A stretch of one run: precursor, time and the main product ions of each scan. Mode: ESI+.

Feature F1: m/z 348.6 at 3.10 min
59.6, 0.48
97.2, 0.56
113.9, 0.61
115.7, 0.51
126.9, 0.92
137.8, 0.52
145.9, 0.55
155.9, 0.52
174.8, 0.51
175.8, 0.51
203.3, 0.61
207.8, 0.53
212.6, 0.59
214.2, 0.68
224.5, 0.48
225.8, 0.51
236.5, 0.67
236.7, 0.61
250.2, 0.52
254.8, 0.55
279.8, 0.49
285.2, 0.58
290.4, 0.55
291.4, 0.80
293.1, 0.53
299.4, 0.62
308.8, 0.56
348.6, 1.00

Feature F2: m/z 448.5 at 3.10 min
117.4, 0.32
119.9, 0.36
128.7, 0.27
128.9, 0.35
129.9, 0.31
132.8, 0.30
198.8, 0.29
202.7, 0.29
202.8, 1.00
205.8, 0.32
218.8, 0.30
233.8, 0.33
239.2, 0.34
254.7, 0.35
273.7, 0.28
331.3, 0.34
341.7, 0.30
348.2, 0.34
355.3, 0.38
360.6, 0.41
367.2, 0.29
373.9, 0.35
376.6, 0.41
389.2, 0.28
390.7, 0.34
400.4, 0.28
430.2, 0.29
433.0, 0.30

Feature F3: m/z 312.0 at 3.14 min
98.0, 0.49
128.9, 1.00
149.8, 0.46
163.8, 0.49
169.8, 0.43
180.8, 0.46
206.8, 0.54
216.3, 0.54
217.7, 0.86
222.7, 0.48
230.6, 0.61
232.2, 0.57
233.2, 0.66
235.7, 0.60
239.0, 0.47
241.7, 0.61
243.8, 0.44
270.3, 0.54
276.5, 0.99
276.5, 0.74
278.2, 0.51
282.4, 0.54
287.6, 0.58
289.5, 0.49
291.4, 0.53
291.6, 0.54
294.4, 0.70
299.9, 0.62

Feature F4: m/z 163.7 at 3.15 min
88.8, 0.47
97.8, 0.38
104.7, 0.36
107.1, 0.15
110.9, 0.24
115.8, 0.55
116.3, 0.41
116.4, 0.37
120.8, 0.32
124.8, 1.00
126.8, 0.41
129.8, 0.41
134.3, 0.38
134.7, 0.28
137.2, 0.36
139.8, 0.37
142.8, 0.40
143.0, 0.15
143.1, 0.08
145.7, 0.32

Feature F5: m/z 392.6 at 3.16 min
70.2, 0.50
119.9, 0.87
129.9, 0.56
148.8, 0.75
149.8, 0.43
155.8, 0.87
174.8, 0.43
179.8, 0.44
187.8, 0.44
197.8, 0.49
198.8, 0.42
226.7, 0.49
230.8, 0.53
246.5, 0.41
247.7, 0.57
272.2, 0.44
281.7, 0.52
286.5, 0.48
303.4, 0.44
318.4, 0.69
324.4, 0.41
324.6, 0.43
336.3, 0.42
337.2, 0.45
352.3, 0.46
354.3, 0.50
356.7, 0.42
392.6, 1.00

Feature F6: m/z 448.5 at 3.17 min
73.2, 0.26
87.3, 0.24
87.5, 0.25
117.4, 0.22
119.9, 1.00
120.9, 0.22
125.9, 0.23
129.9, 0.27
159.8, 0.26
169.8, 0.24
172.8, 0.21
185.8, 0.24
202.8, 0.63
203.8, 0.23
205.7, 0.30
216.7, 0.23
218.8, 0.54
228.7, 0.36
243.7, 0.22
267.2, 0.23
310.0, 0.27
324.2, 0.32
352.4, 0.21
366.8, 0.30
377.3, 0.24
395.9, 0.21
428.2, 0.22
448.5, 0.22

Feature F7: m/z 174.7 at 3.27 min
69.5, 0.51
73.0, 0.38
97.8, 0.61
98.2, 0.20
101.0, 0.28
115.9, 0.39
118.7, 0.43
119.0, 0.19
130.9, 0.42
131.5, 0.44
136.8, 0.46
138.7, 0.86
138.7, 0.44
139.7, 0.56
140.7, 0.91
150.8, 0.57
156.7, 0.32
158.7, 0.24
160.6, 0.26
164.8, 0.40
166.7, 0.59
174.7, 1.00

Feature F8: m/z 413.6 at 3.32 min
71.6, 0.18
94.9, 0.15
102.2, 0.14
107.4, 0.16
108.9, 0.14
119.9, 0.16
126.8, 0.17
128.9, 0.15
129.9, 0.14
138.9, 0.14
147.9, 0.18
165.8, 0.17
167.8, 0.15
183.8, 1.00
198.8, 0.17
215.8, 0.17
220.2, 0.14
220.7, 0.15
247.7, 0.14
256.1, 0.18
284.7, 0.17
291.7, 0.17
297.0, 0.18
306.4, 0.17
314.3, 0.18
323.6, 0.19
360.0, 0.14
377.5, 0.18

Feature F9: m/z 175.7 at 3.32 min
45.7, 0.33
54.6, 0.22
81.5, 0.20
116.8, 0.23
121.9, 0.18
122.8, 0.21
132.4, 0.23
133.8, 0.23
134.7, 0.29
138.7, 1.00
139.7, 0.19
140.7, 0.24
144.8, 0.29
152.7, 0.24
154.7, 0.26
156.7, 0.56
158.7, 0.28

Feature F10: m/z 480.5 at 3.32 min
69.2, 0.18
90.7, 0.19
107.3, 0.17
112.6, 0.20
119.9, 0.39
122.1, 0.21
154.8, 0.20
158.8, 0.18
171.8, 0.19
190.8, 0.18
212.8, 0.26
236.8, 0.17
243.7, 0.18
259.6, 0.16
271.7, 0.24
285.5, 0.17
319.6, 0.22
336.5, 0.20
352.6, 0.17
370.2, 0.19
387.0, 0.19
399.8, 0.22
412.5, 0.19
416.1, 0.25
424.5, 0.21
462.0, 0.21
480.5, 1.00
480.5, 0.20

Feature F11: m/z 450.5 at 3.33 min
110.5, 0.57
115.9, 0.50
136.8, 0.44
136.8, 0.50
142.8, 0.44
153.8, 0.47
157.1, 0.61
179.8, 0.48
186.8, 0.52
199.8, 0.50
220.7, 0.46
229.8, 0.44
245.7, 0.47
256.7, 0.52
270.7, 0.44
278.7, 0.57
284.0, 0.58
291.4, 0.63
296.7, 0.57
299.6, 0.57
320.9, 0.50
353.6, 0.44
380.2, 0.44
392.6, 1.00
392.7, 0.47
448.5, 0.46
450.5, 0.64
450.5, 0.79

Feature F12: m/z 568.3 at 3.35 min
48.7, 0.47
56.0, 0.53
129.9, 0.64
131.9, 0.59
142.8, 0.54
172.8, 0.47
172.9, 0.60
173.8, 0.52
182.8, 0.51
198.8, 0.53
200.8, 0.49
226.7, 0.57
328.1, 0.58
352.1, 0.70
357.6, 0.76
357.6, 0.81
360.1, 0.62
379.1, 0.61
392.9, 0.53
466.6, 0.51
489.5, 0.50
509.1, 0.50
531.7, 0.58
540.1, 0.53
559.9, 1.00
564.4, 0.54
565.4, 0.57
568.4, 0.84

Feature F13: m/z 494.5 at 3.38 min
72.0, 0.31
93.0, 0.30
196.8, 0.35
210.8, 0.32
248.7, 0.29
262.2, 0.32
265.7, 0.36
282.7, 0.37
295.7, 0.29
296.7, 0.32
310.6, 0.31
331.1, 0.29
349.8, 0.35
351.3, 0.34
360.3, 0.35
362.2, 0.35
365.6, 0.31
367.5, 0.30
372.2, 0.35
379.2, 0.32
402.7, 0.33
407.5, 0.37
410.9, 0.32
442.5, 0.32
451.5, 0.35
473.3, 0.34
473.5, 0.39
494.4, 1.00

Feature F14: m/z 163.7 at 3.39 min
97.8, 0.38
106.8, 0.44
115.8, 0.41
120.9, 0.30
121.8, 0.44
124.8, 0.76
133.8, 1.00
134.7, 0.45
134.8, 0.36
136.7, 0.40
140.9, 0.42
142.8, 0.93
144.9, 0.23
148.7, 0.28
158.0, 0.05
163.8, 0.20

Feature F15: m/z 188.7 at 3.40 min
62.9, 0.24
104.9, 0.30
106.8, 0.32
108.9, 0.35
116.7, 0.36
120.8, 0.46
121.8, 0.26
121.8, 0.28
129.7, 0.34
132.8, 0.54
133.8, 0.36
134.7, 0.47
140.7, 0.38
142.7, 0.41
143.0, 0.09
144.8, 1.00
149.4, 0.48
158.7, 0.41
159.8, 0.51
170.8, 0.35
176.7, 0.28
186.8, 0.30

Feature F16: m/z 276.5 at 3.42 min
49.9, 0.17
97.9, 0.22
112.8, 0.28
123.1, 0.28
123.5, 0.27
128.1, 0.35
134.7, 0.22
135.7, 0.30
158.8, 0.30
160.7, 0.26
161.2, 0.28
165.7, 0.29
180.7, 0.22
190.7, 0.21
197.8, 0.17
198.7, 0.22
214.8, 0.19
216.6, 1.00
217.6, 0.22
229.7, 0.27
234.6, 0.95
235.6, 0.21
237.7, 0.24
251.5, 0.25
259.6, 0.20

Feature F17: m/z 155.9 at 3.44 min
71.2, 0.04
89.0, 0.22
97.8, 0.42
98.3, 0.34
106.8, 1.00
111.8, 0.32
115.9, 0.17
116.7, 0.33
120.8, 0.34
124.8, 0.70
133.8, 0.86
134.3, 0.29
134.7, 0.31
136.7, 0.31
142.3, 0.19
142.7, 0.39
143.0, 0.12
143.0, 0.15
143.1, 0.20
152.7, 0.21

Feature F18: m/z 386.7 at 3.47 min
45.9, 0.23
64.7, 0.20
126.6, 0.33
126.8, 0.17
128.8, 0.18
131.9, 0.16
133.3, 0.18
157.8, 0.22
170.7, 0.15
197.8, 0.18
204.8, 1.00
214.7, 0.24
227.2, 0.17
229.8, 0.18
234.7, 0.16
241.7, 0.22
249.6, 0.23
274.7, 0.15
280.6, 0.17
288.4, 0.19
294.6, 0.15
299.6, 0.16
300.4, 0.15
302.4, 0.26
322.7, 0.18
322.9, 0.21
326.4, 0.15
366.6, 0.23

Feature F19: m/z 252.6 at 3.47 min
60.7, 0.50
72.0, 0.38
104.9, 0.44
134.2, 0.47
144.2, 0.52
145.2, 0.15
150.7, 0.53
166.7, 0.48
177.6, 0.51
183.6, 0.39
192.7, 0.49
194.6, 0.50
195.2, 0.42
198.6, 1.00
199.6, 0.39
208.8, 0.26
211.3, 0.06
216.6, 0.80
217.6, 0.43
217.9, 0.25
218.2, 0.17
222.6, 0.45
228.3, 0.28
234.6, 0.56
234.6, 0.92
236.6, 0.67
252.7, 0.12

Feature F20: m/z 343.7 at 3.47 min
53.5, 0.57
139.3, 0.44
140.9, 0.49
145.0, 0.36
150.8, 0.44
167.8, 0.37
187.6, 0.49
202.1, 0.47
202.8, 0.58
219.8, 0.28
220.2, 0.53
235.0, 0.42
243.5, 0.55
264.7, 0.35
265.1, 0.35
265.7, 0.36
268.9, 0.56
269.5, 0.62
291.4, 0.51
294.5, 0.47
297.6, 0.44
301.6, 0.56
312.6, 0.91
315.6, 0.43
325.6, 0.65
329.8, 0.39
338.5, 0.43
343.6, 1.00

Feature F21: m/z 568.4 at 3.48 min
92.1, 0.07
115.9, 0.05
150.5, 0.06
169.8, 0.05
179.8, 0.05
184.9, 0.05
204.8, 0.07
218.8, 0.08
228.8, 0.05
237.8, 0.07
238.7, 0.06
239.7, 0.05
300.4, 0.06
305.7, 0.07
340.6, 0.05
348.6, 0.07
354.3, 0.06
386.5, 0.06
400.4, 0.06
401.9, 0.06
402.0, 0.06
406.7, 0.06
409.4, 0.05
465.5, 0.05
514.4, 0.06
533.3, 0.05
564.5, 0.07
568.4, 1.00

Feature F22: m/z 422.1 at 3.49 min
52.3, 0.31
100.9, 0.46
103.9, 0.32
128.9, 0.35
131.9, 0.30
204.8, 0.41
224.8, 0.41
246.2, 0.34
273.6, 0.36
283.2, 0.31
300.4, 0.29
308.7, 0.31
322.6, 0.34
325.2, 0.29
330.7, 0.31
332.1, 0.30
336.5, 0.32
348.1, 1.00
352.0, 0.33
358.7, 0.30
364.1, 0.36
373.7, 0.37
382.6, 0.38
385.8, 0.40
393.0, 0.31
419.1, 0.30
420.5, 0.30
422.0, 0.36

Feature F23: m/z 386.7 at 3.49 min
48.6, 0.34
119.9, 0.34
131.9, 0.34
149.3, 0.41
157.2, 0.46
175.4, 0.34
177.8, 0.44
183.8, 0.29
196.7, 0.41
197.6, 0.39
201.7, 0.37
204.8, 1.00
207.2, 0.34
217.3, 0.34
223.7, 0.37
224.5, 0.35
231.8, 0.27
232.6, 0.34
261.6, 0.32
264.5, 0.35
274.7, 0.41
276.1, 0.42
281.6, 0.41
290.5, 0.51
302.9, 0.33
311.7, 0.29
327.7, 0.36
351.3, 0.30

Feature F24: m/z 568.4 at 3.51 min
63.2, 0.33
109.9, 0.38
154.8, 0.45
176.8, 0.33
191.8, 0.37
202.7, 0.22
226.7, 0.24
243.3, 0.28
244.7, 0.25
294.1, 0.46
320.6, 0.32
331.0, 0.31
354.6, 0.23
374.6, 0.29
400.4, 0.36
401.7, 0.41
421.2, 0.24
426.1, 0.44
428.1, 0.41
453.5, 0.26
467.5, 0.27
488.4, 0.28
503.0, 0.32
504.8, 0.41
515.5, 0.35
542.3, 0.27
553.4, 0.36
568.4, 1.00

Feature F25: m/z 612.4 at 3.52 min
84.0, 0.11
128.9, 0.11
132.9, 0.22
134.9, 0.08
176.8, 0.11
227.8, 0.11
295.7, 0.10
299.6, 0.09
330.3, 0.09
370.6, 0.08
388.7, 0.11
399.2, 0.09
402.2, 0.08
428.7, 0.10
439.5, 0.11
442.0, 0.10
458.6, 0.08
475.1, 0.09
491.9, 0.10
492.6, 0.11
506.6, 0.11
514.6, 0.12
529.4, 0.12
542.9, 0.09
549.8, 0.10
612.2, 0.10
612.2, 0.08
612.4, 1.00

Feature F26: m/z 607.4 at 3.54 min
59.4, 0.41
84.8, 0.39
120.9, 0.31
132.9, 1.00
133.9, 0.30
134.7, 0.34
140.8, 0.35
182.7, 0.38
198.9, 0.45
214.8, 0.32
238.8, 0.34
304.7, 0.33
308.6, 0.50
313.4, 0.30
356.7, 0.38
374.6, 0.29
382.6, 0.33
385.5, 0.29
400.2, 0.30
425.6, 0.35
441.6, 0.29
445.5, 0.31
449.4, 0.40
480.0, 0.33
500.4, 0.32
502.1, 0.32
521.6, 0.35
571.2, 0.44

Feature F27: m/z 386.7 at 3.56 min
57.1, 0.32
102.3, 0.30
114.4, 0.28
136.2, 0.33
146.8, 0.35
158.8, 0.42
184.2, 0.30
184.8, 0.38
196.8, 0.40
204.8, 1.00
205.6, 0.37
205.8, 0.31
216.7, 0.35
237.7, 0.30
242.5, 0.33
257.7, 0.32
266.4, 0.43
272.5, 0.40
272.5, 0.29
279.5, 0.47
283.0, 0.33
289.6, 0.37
295.1, 0.29
304.4, 0.30
316.1, 0.33
328.4, 0.45
329.3, 0.36
342.4, 0.30

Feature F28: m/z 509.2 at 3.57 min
129.9, 0.70
141.8, 0.77
186.8, 0.98
199.8, 0.54
225.8, 0.65
233.7, 0.72
271.5, 0.98
283.7, 0.60
291.4, 0.74
305.5, 0.88
356.6, 0.54
363.6, 0.67
370.3, 0.77
389.3, 0.81
391.3, 0.65
393.6, 0.56
410.5, 0.70
423.2, 0.86
428.2, 0.79
434.4, 0.88
438.2, 1.00
447.1, 0.75
451.5, 0.65
491.1, 0.72
494.1, 0.84
496.4, 0.63
506.5, 0.65
509.5, 0.49

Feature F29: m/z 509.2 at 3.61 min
130.9, 0.60
151.8, 0.64
166.5, 0.51
183.8, 0.61
199.8, 0.52
218.7, 0.57
245.7, 0.64
262.6, 0.54
276.7, 0.54
309.1, 0.76
335.7, 0.64
337.2, 0.58
359.6, 0.52
360.7, 0.82
388.3, 0.55
388.4, 0.70
396.6, 0.55
420.0, 0.79
421.9, 0.52
433.2, 0.76
440.9, 0.57
456.7, 0.66
489.5, 0.55
505.5, 0.81
506.5, 1.00
507.5, 0.57
507.5, 0.52
509.0, 0.66

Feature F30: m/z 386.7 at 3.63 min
58.5, 0.05
122.8, 0.06
124.2, 0.06
157.7, 0.05
168.8, 0.06
177.8, 0.15
178.8, 0.08
179.8, 0.05
184.5, 0.05
195.8, 0.05
203.3, 0.05
204.8, 1.00
205.8, 0.20
206.8, 0.05
222.7, 0.05
258.7, 0.06
268.5, 0.06
272.0, 0.07
284.9, 0.06
289.4, 0.05
305.4, 0.06
312.7, 0.05
316.6, 0.05
319.7, 0.07
324.1, 0.05
328.4, 0.05
360.8, 0.06
382.3, 0.07

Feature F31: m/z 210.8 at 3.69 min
97.8, 0.26
106.8, 0.28
106.8, 0.18
106.9, 0.10
115.8, 0.72
124.8, 0.59
132.6, 0.33
133.8, 0.38
134.8, 0.29
136.8, 0.25
142.8, 1.00
146.2, 0.26
146.7, 0.30
161.7, 0.37
163.7, 0.33
166.7, 0.25
169.7, 0.33
170.8, 0.25
174.8, 0.22
179.9, 0.14
184.7, 0.27
187.1, 0.16
187.9, 0.22
189.1, 0.15
193.8, 0.20
207.7, 0.27

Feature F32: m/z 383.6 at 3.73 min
62.5, 0.10
66.4, 0.09
81.3, 0.09
110.9, 0.10
128.9, 0.09
135.9, 0.09
168.5, 0.09
177.8, 0.19
182.9, 0.39
186.8, 0.11
204.8, 1.00
236.7, 0.12
250.8, 0.10
252.6, 0.10
254.5, 0.10
292.2, 0.10
301.4, 0.10
306.2, 0.10
309.9, 0.10
312.6, 0.11
321.9, 0.10
323.4, 0.12
334.3, 0.13
349.0, 0.11
376.1, 0.12
380.6, 0.11
383.6, 0.15
383.7, 0.11

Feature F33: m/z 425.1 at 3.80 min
126.7, 0.74
143.8, 0.77
162.6, 0.56
165.8, 0.96
176.8, 0.61
202.8, 0.95
220.8, 0.63
239.8, 0.70
244.7, 0.65
255.6, 0.65
275.6, 0.74
282.1, 0.68
299.6, 0.68
301.7, 0.75
312.6, 0.77
313.6, 0.53
314.7, 0.54
322.7, 0.82
337.4, 0.79
360.3, 0.70
360.6, 0.54
363.3, 0.54
377.3, 0.65
386.2, 0.77
393.2, 0.81
398.2, 0.84
411.4, 0.60
423.5, 1.00

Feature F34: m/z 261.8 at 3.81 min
108.1, 0.30
123.8, 0.40
129.8, 0.33
159.4, 0.38
159.8, 0.50
166.7, 0.44
178.7, 0.35
182.6, 0.39
191.8, 0.44
192.7, 0.42
200.6, 1.00
212.6, 0.35
216.6, 0.50
218.1, 0.11
218.6, 0.58
221.6, 0.61
231.6, 0.37
232.1, 0.46
234.6, 0.69
236.6, 0.37
236.6, 0.44
239.0, 0.17
239.6, 0.35
242.2, 0.13
243.8, 0.10
252.8, 0.50
254.5, 0.45

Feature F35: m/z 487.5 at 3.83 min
106.6, 0.47
119.9, 0.33
136.8, 0.38
138.8, 0.31
170.7, 0.30
180.8, 0.44
181.3, 0.33
217.2, 0.47
255.7, 0.44
256.8, 0.32
272.5, 0.32
332.3, 0.41
335.7, 0.43
339.3, 0.47
359.8, 0.40
360.3, 0.38
363.6, 0.37
368.3, 0.41
382.2, 0.38
398.2, 0.31
398.3, 0.33
410.2, 0.33
412.6, 0.38
422.8, 0.43
433.6, 0.31
450.0, 0.54
462.4, 0.41
487.5, 1.00

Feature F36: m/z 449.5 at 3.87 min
67.4, 0.23
127.7, 0.29
128.9, 0.26
132.9, 0.25
157.1, 0.23
210.9, 0.24
214.8, 0.24
215.7, 0.19
248.7, 0.26
254.7, 0.22
270.0, 0.26
299.6, 0.27
315.6, 0.22
325.4, 0.26
350.8, 0.29
353.2, 0.26
367.3, 0.27
399.1, 0.20
399.5, 0.20
404.2, 0.31
405.2, 0.22
414.2, 0.30
430.1, 0.25
436.5, 0.24
437.6, 0.26
446.0, 0.25
446.5, 0.28
449.5, 1.00

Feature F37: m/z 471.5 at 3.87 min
60.7, 0.23
143.8, 0.34
165.8, 0.36
174.8, 0.19
181.8, 0.28
220.8, 0.29
250.7, 0.22
286.7, 0.22
310.6, 0.33
314.9, 0.23
321.4, 0.23
324.4, 0.40
333.3, 0.23
363.5, 0.26
363.6, 0.27
370.3, 0.26
374.3, 0.24
391.8, 0.23
394.3, 0.22
404.4, 0.24
412.2, 0.22
415.2, 0.31
430.4, 0.19
454.5, 0.24
468.5, 0.29
469.6, 0.21
471.5, 1.00
471.6, 0.23

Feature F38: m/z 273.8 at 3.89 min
101.9, 0.13
105.9, 0.08
141.1, 0.18
143.9, 0.22
152.7, 0.25
158.7, 0.20
162.7, 0.21
170.9, 0.18
171.3, 0.21
173.7, 0.30
183.4, 0.18
196.6, 0.22
198.6, 1.00
211.9, 0.21
216.6, 0.44
218.6, 0.19
228.6, 0.21
229.9, 0.21
232.0, 0.10
234.6, 0.54
248.6, 0.22
252.6, 0.36
254.6, 0.17
255.9, 0.16
266.7, 0.18
273.8, 0.05

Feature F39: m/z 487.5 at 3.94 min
118.1, 0.44
122.4, 0.47
227.6, 0.49
230.7, 0.49
231.3, 0.41
240.4, 0.55
255.7, 0.43
272.0, 0.42
276.6, 0.43
327.1, 0.46
334.4, 0.42
350.3, 0.49
353.9, 0.44
367.8, 0.47
379.3, 0.48
392.2, 0.42
397.0, 0.42
416.2, 0.43
420.5, 0.43
424.0, 0.58
428.2, 1.00
429.2, 0.53
435.1, 0.49
437.6, 0.58
448.1, 0.51
467.3, 0.45
469.5, 0.47
487.5, 0.82

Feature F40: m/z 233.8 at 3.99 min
87.9, 0.16
99.9, 0.28
110.9, 0.20
117.9, 0.44
118.9, 0.17
128.2, 0.21
148.8, 0.21
150.7, 0.20
152.7, 0.18
155.9, 0.22
158.9, 0.19
159.8, 0.18
160.2, 0.13
170.7, 0.24
174.7, 0.20
175.7, 0.25
178.1, 0.29
185.9, 1.00
186.6, 0.24
186.9, 0.24
189.8, 0.18
198.6, 0.25
215.8, 0.17
216.6, 0.25
216.6, 0.32
218.6, 0.19
220.7, 0.17
233.6, 0.21

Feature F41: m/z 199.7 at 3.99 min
51.7, 0.38
59.1, 0.15
89.0, 0.24
90.3, 0.26
101.8, 0.31
104.9, 0.20
116.7, 0.58
122.8, 0.24
123.7, 0.24
136.7, 0.25
138.7, 0.98
140.7, 1.00
153.7, 0.28
156.7, 0.48
158.7, 0.34
174.7, 0.36
175.0, 0.08
175.7, 0.26
176.7, 0.28
188.7, 0.27

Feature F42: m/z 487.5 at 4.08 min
103.9, 0.18
105.9, 0.14
114.9, 0.14
114.9, 0.16
116.9, 0.28
126.3, 0.22
204.8, 0.15
213.6, 0.17
261.2, 0.18
269.8, 0.18
301.7, 0.19
324.6, 0.23
333.4, 0.17
337.4, 0.28
348.3, 0.19
353.7, 0.14
354.8, 0.23
368.3, 0.17
393.2, 0.14
394.2, 0.18
397.7, 0.14
410.2, 0.21
412.5, 0.15
447.1, 0.22
454.8, 0.20
456.3, 0.16
484.5, 0.15
487.5, 1.00

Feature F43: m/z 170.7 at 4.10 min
60.3, 0.32
71.0, 0.34
113.7, 0.34
118.7, 0.36
124.4, 0.35
125.8, 0.37
129.8, 0.37
131.8, 0.31
134.7, 1.00
138.7, 0.43
142.8, 0.31
149.8, 0.34
150.7, 0.43
153.8, 0.46
157.7, 0.34
163.7, 0.42
170.7, 0.30

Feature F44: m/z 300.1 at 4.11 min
99.9, 0.29
106.9, 0.34
129.8, 0.22
138.9, 0.31
184.6, 0.37
194.7, 0.43
204.7, 0.47
212.3, 0.34
212.6, 1.00
213.1, 0.38
214.7, 0.30
216.5, 0.31
220.6, 0.33
222.1, 0.39
238.7, 0.30
239.7, 0.31
241.6, 0.29
241.7, 0.29
243.2, 0.34
243.5, 0.29
248.5, 0.36
252.2, 0.40
261.2, 0.38
262.7, 0.33
264.5, 0.38
270.2, 0.55
282.7, 0.49
290.9, 0.35

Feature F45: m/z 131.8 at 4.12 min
97.8, 0.38
112.9, 0.45
116.7, 1.00

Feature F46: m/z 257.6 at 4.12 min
50.3, 0.67
62.7, 0.36
118.9, 0.51
132.8, 0.60
166.8, 0.48
174.7, 0.44
194.6, 0.54
198.6, 0.41
200.6, 0.47
208.6, 0.39
213.6, 0.46
218.6, 0.61
233.5, 0.51
234.6, 0.72
235.7, 0.23
236.6, 1.00
242.6, 0.41
252.6, 0.42

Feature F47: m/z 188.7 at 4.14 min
49.2, 0.41
104.8, 0.32
108.8, 0.57
117.5, 0.18
117.8, 0.53
122.8, 0.40
124.9, 0.30
127.3, 0.55
134.7, 1.00
144.3, 0.05
145.8, 0.38
152.7, 0.26
159.0, 0.35
186.7, 0.45

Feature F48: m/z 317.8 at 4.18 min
94.9, 0.16
101.9, 0.35
111.9, 0.33
180.8, 0.38
182.3, 0.40
190.9, 0.36
212.6, 0.22
214.5, 0.40
214.6, 0.35
216.6, 0.13
230.6, 0.54
246.7, 0.05
255.8, 0.37
255.9, 1.00
256.9, 0.28
267.5, 0.60
270.0, 0.74
279.5, 0.63
290.4, 0.68
295.4, 0.28
296.6, 0.12
299.8, 0.43
306.4, 0.47
308.5, 0.44
315.8, 0.33
317.8, 0.35

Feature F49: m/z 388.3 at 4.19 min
69.9, 0.37
109.9, 0.47
138.9, 0.43
141.9, 0.56
148.8, 0.50
204.8, 0.37
229.8, 0.35
271.4, 0.36
276.4, 0.37
276.7, 0.41
290.4, 0.48
296.4, 0.35
310.7, 0.35
312.4, 0.42
326.2, 0.51
326.4, 0.35
326.4, 0.35
326.7, 0.33
341.3, 0.38
346.3, 0.41
347.7, 1.00
360.3, 0.35
367.3, 0.50
367.6, 0.50
368.3, 0.37
370.3, 0.36
388.5, 0.44
388.6, 0.50

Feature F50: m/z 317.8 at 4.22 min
77.5, 0.32
101.9, 0.47
113.8, 0.42
116.8, 0.36
121.9, 0.50
128.8, 0.61
136.7, 0.35
144.6, 0.30
146.7, 0.53
154.8, 0.39
182.8, 0.54
182.8, 0.34
183.8, 0.33
198.7, 0.40
204.8, 0.38
211.2, 0.39
214.6, 0.37
233.5, 0.37
233.5, 0.55
237.1, 0.51
253.5, 0.44
255.9, 1.00
256.9, 0.44
282.7, 0.34
293.9, 0.34
296.4, 0.42
299.8, 0.52
317.9, 0.66

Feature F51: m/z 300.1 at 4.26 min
85.2, 0.69
105.8, 0.46
105.9, 0.38
117.9, 0.51
154.8, 0.42
178.7, 0.43
183.8, 0.40
192.8, 0.53
209.8, 0.86
212.6, 0.48
213.6, 0.51
213.7, 0.47
216.0, 0.51
225.7, 0.63
230.6, 1.00
231.9, 0.41
233.0, 0.38
237.1, 0.59
242.6, 0.51
243.7, 0.68
252.2, 0.56
258.5, 0.46
261.2, 0.63
261.5, 0.40
263.5, 0.54
275.6, 0.89
294.0, 0.53
298.6, 0.57

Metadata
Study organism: Bryozoans and Tunicates
Instrument: maXis
Study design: Benthic interaction samples (mostly bryozoans and tunicates) were collected from ARMS plates in Moorea.
Preparation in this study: Extracted with ethyl acetate and methanol; UPLC-MS/MS on a Bruker maXis qTOF.
Sample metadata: method: UPLC-MS/MS qTOF maXis; extract: ethyl acetate and methanol; setting: ARMS plates, Moorea, Pacific Ocean
Data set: Moorea Interactions 2014 UPLC-MS/MS qTOF Maxis
Tags: Test complete submission
